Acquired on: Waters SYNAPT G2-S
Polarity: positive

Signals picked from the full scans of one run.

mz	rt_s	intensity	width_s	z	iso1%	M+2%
329.065	223	4.7e2	16	-	-	-
176.107	224	2.5e3	5	-	-	-
308.118	224	2.4e3	7	-	-	-
267.121	224	2.1e3	7	1	13	-
148.112	224	2.1e3	4	-	-	-
195.100	224	1.5e3	6	-	-	-
409.021	224	1.2e3	13	1	30	-
211.145	224	8.4e2	4	-	-	-
193.134	224	6.7e2	5	-	-	-
145.101	224	6.2e2	11	-	-	-
290.106	224	5.9e2	9	-	-	-
369.150	224	5.2e2	9	-	-	-
195.138	225	8.7e3	5	1	13	-
206.154	225	8.1e3	5	1	13	-
181.086	225	6.3e3	5	-	-	-
253.144	225	6.1e3	5	-	-	-
217.122	225	5.2e3	5	-	-	-
118.050	225	5.1e3	5	-	-	-
133.101	225	3.9e3	5	-	-	-
193.122	225	3.1e3	5	-	-	-
135.080	225	3.0e3	5	-	-	-
159.117	225	2.7e3	5	-	-	-
189.127	225	2.7e3	5	-	-	-
309.110	225	2.6e3	5	-	-	-
466.171	225	2.5e3	5	-	-	-
224.165	225	2.4e3	5	-	-	-
323.183	225	2.3e3	6	1	17	-
207.138	225	2.2e3	5	-	-	-
151.112	225	2.1e3	5	-	-	-
107.086	225	1.9e3	5	-	-	-
471.126	225	1.4e3	4	-	-	-
275.126	225	1.2e3	5	-	-	-
314.134	225	9.5e2	5	-	-	-
163.075	225	8.3e2	8	-	-	-
175.112	225	8.1e2	8	-	-	-
368.150	225	8.1e2	8	-	-	-
131.086	225	8.0e2	7	-	-	-
193.086	225	7.4e2	5	-	-	-
118.065	225	6.8e2	7	-	-	-
117.070	225	6.8e2	7	-	-	-
105.070	225	6.7e2	8	-	-	-
247.169	225	6.6e2	6	-	-	-
277.162	225	6.3e2	4	-	-	-
171.117	225	5.7e2	5	-	-	-
267.141	225	5.4e2	5	-	-	-
161.133	225	4.8e2	10	-	-	-
449.142	225	4.7e2	4	-	-	-
210.111	226	2.6e3	6	-	-	-
273.112	226	2.5e3	5	-	-	-
311.142	226	1.4e3	6	-	-	-
399.204	226	1.2e3	6	-	-	-
497.068	226	1.1e3	5	-	-	-
226.075	226	1.1e3	6	-	-	-
286.107	226	9.3e2	6	-	-	-
309.130	226	7.9e2	7	-	-	-
147.080	226	7.5e2	6	-	-	-
123.044	226	6.2e2	8	-	-	-
209.117	228	4.8e3	5	-	-	-
411.162	228	2.5e3	5	-	-	-
291.120	228	1.4e3	6	-	-	-
209.154	228	1.1e3	5	-	-	-
191.143	228	1.1e3	11	-	-	-
205.122	228	5.4e2	9	-	-	-
407.165	228	5.4e2	6	-	-	-
223.133	228	4.2e2	10	-	-	-
507.112	229	9.8e3	5	1	24	-
331.081	229	3.2e3	5	-	-	-
163.112	229	1.1e3	9	-	-	-
192.138	229	8.0e2	5	-	-	-
216.138	229	7.6e2	5	-	-	-
455.187	229	6.9e2	6	-	-	-
198.112	229	4.5e2	5	-	-	-
156.066	230	1.2e3	4	-	-	-
278.137	230	1.1e3	7	-	-	-
238.144	230	7.8e2	10	-	-	-
319.153	230	4.6e2	20	-	-	-
203.110	231	6.9e3	4	-	-	-
291.157	231	4.9e3	5	-	-	-
125.096	231	4.1e3	5	-	-	-
220.137	231	2.5e3	6	-	-	-
143.107	231	1.3e3	4	-	-	-
249.073	232	7.2e3	4	-	-	-
167.070	232	4.4e3	4	-	-	-
121.065	232	3.3e3	4	-	-	-
249.146	232	3.1e3	4	-	-	-
251.164	232	3.0e3	5	-	-	-
233.154	232	1.6e3	5	-	-	-
215.142	232	9.6e2	5	-	-	-
237.110	232	7.5e2	6	-	-	-
165.090	232	6.0e2	6	-	-	-
293.136	233	4.5e3	5	1	18	-
265.143	233	4.5e3	4	-	-	-
247.133	233	3.9e3	4	1	17	-
477.102	233	2.5e3	4	1	26	-
219.138	233	1.6e3	5	-	-	-
164.107	233	1.5e3	20	1	13	-
262.104	233	1.4e3	4	-	-	-
343.223	233	9.9e2	4	-	-	-
201.127	233	9.4e2	4	-	-	-
229.123	233	7.1e2	4	-	-	-
443.130	233	5.7e2	4	-	-	-
197.117	233	5.5e2	7	-	-	-
281.175	233	4.5e2	9	-	-	-
263.128	234	2.5e3	5	-	-	-
582.216	234	2.5e3	4	-	-	-
357.088	234	2.2e3	10	1	21	-
266.139	234	2.2e3	5	-	-	-
376.269	234	2.2e3	4	-	-	-
223.170	234	1.1e3	4	-	-	-
217.123	234	1.1e3	5	-	-	-
265.105	234	1.1e3	5	-	-	-
245.117	234	9.8e2	5	-	-	-
306.131	234	9.7e2	4	-	-	-
139.075	234	9.5e2	6	-	-	-
457.204	234	6.5e2	5	-	-	-
226.144	234	4.9e2	3	-	-	-
184.133	234	4.3e2	4	-	-	-
370.222	235	1.6e3	5	-	-	-
416.263	235	1.5e3	5	-	-	-
398.254	235	1.5e3	5	-	-	-
458.172	235	8.1e2	9	-	-	-
303.131	235	7.9e2	5	-	-	-
323.183	235	7.5e2	6	-	-	-
177.164	235	7.4e2	4	-	-	-
538.229	235	6.8e2	7	-	-	-
411.199	235	6.7e2	4	-	-	-
357.213	235	5.1e2	10	-	-	-
171.149	235	4.8e2	7	-	-	-
516.247	236	2.7e3	7	1	27	-
344.243	236	1.1e3	4	-	-	-
377.000	236	6.7e2	15	-	-	-
253.154	236	6.5e2	6	-	-	-
113.964	236	5.9e2	14	-	-	-
480.153	236	5.5e2	9	-	-	-
116.976	236	5.2e2	16	-	-	-
395.163	237	1.5e3	4	-	-	-
461.107	237	1.1e3	4	-	-	-
305.135	237	4.5e2	3	-	-	-
277.140	238	1.3e3	7	-	-	-
285.075	238	1.2e3	5	-	-	-
273.113	238	7.1e2	5	-	-	-
139.039	238	6.8e2	16	-	-	-
361.119	238	4.7e2	4	-	-	-
153.055	238	4.7e2	4	-	-	-
249.147	239	3.0e3	4	-	-	-
277.143	239	1.3e3	9	-	-	-
137.060	239	8.9e2	7	-	-	-
371.167	239	7.5e2	4	-	-	-
385.181	239	6.6e2	10	-	-	-
155.070	239	4.8e2	4	-	-	-
288.069	240	1.4e3	4	-	-	-
347.232	240	8.1e2	4	-	-	-
328.123	240	7.3e2	7	-	-	-
295.151	241	1.9e3	13	1	17	-
308.147	241	1.1e3	6	-	-	-
130.050	241	4.9e2	5	-	-	-
285.151	241	4.2e2	7	-	-	-
248.090	242	2.1e3	5	-	-	-
166.086	242	2.0e3	5	-	-	-
295.188	242	1.7e3	4	-	-	-
325.144	242	1.6e3	6	-	-	-
428.137	242	1.1e3	5	-	-	-
226.107	242	9.2e2	5	-	-	-
477.102	242	6.6e2	5	-	-	-
303.161	242	6.4e2	5	-	-	-
371.202	242	6.1e2	5	-	-	-
173.133	242	5.3e2	8	-	-	-
311.182	242	4.7e2	9	-	-	-
445.148	242	4.2e2	6	-	-	-
392.228	244	7.9e3	5	1	18	-
135.117	244	7.7e3	5	-	-	-
413.155	244	4.8e3	5	-	-	-
223.169	244	4.5e3	6	-	-	-
325.176	244	3.3e3	5	-	-	-
224.128	244	3.3e3	5	-	-	-
177.127	244	2.6e3	5	1	22	-
375.201	244	2.0e3	5	-	-	-
107.085	244	1.6e3	5	-	-	-
121.101	244	1.6e3	6	-	-	-
149.133	244	1.6e3	5	-	-	-
242.139	244	1.3e3	5	-	-	-
581.272	244	1.1e3	5	-	-	-
213.149	244	1.1e3	5	-	-	-
417.209	244	1.1e3	8	-	-	-
280.094	244	1.0e3	5	-	-	-
125.060	244	1.0e3	5	-	-	-
139.075	244	1.0e3	5	-	-	-
159.117	244	8.6e2	6	-	-	-
381.149	244	7.6e2	5	-	-	-
419.165	244	7.2e2	5	-	-	-
339.178	244	7.0e2	7	-	-	-
473.178	244	6.9e2	5	-	-	-
205.159	244	6.6e2	5	-	-	-
153.128	244	6.4e2	4	-	-	-
511.115	244	6.3e2	5	-	-	-
399.161	244	6.1e2	5	-	-	-
118.066	244	5.8e2	8	-	-	-
474.179	244	5.5e2	5	-	-	-
301.072	244	4.6e2	16	-	-	-
287.054	244	4.1e2	6	-	-	-
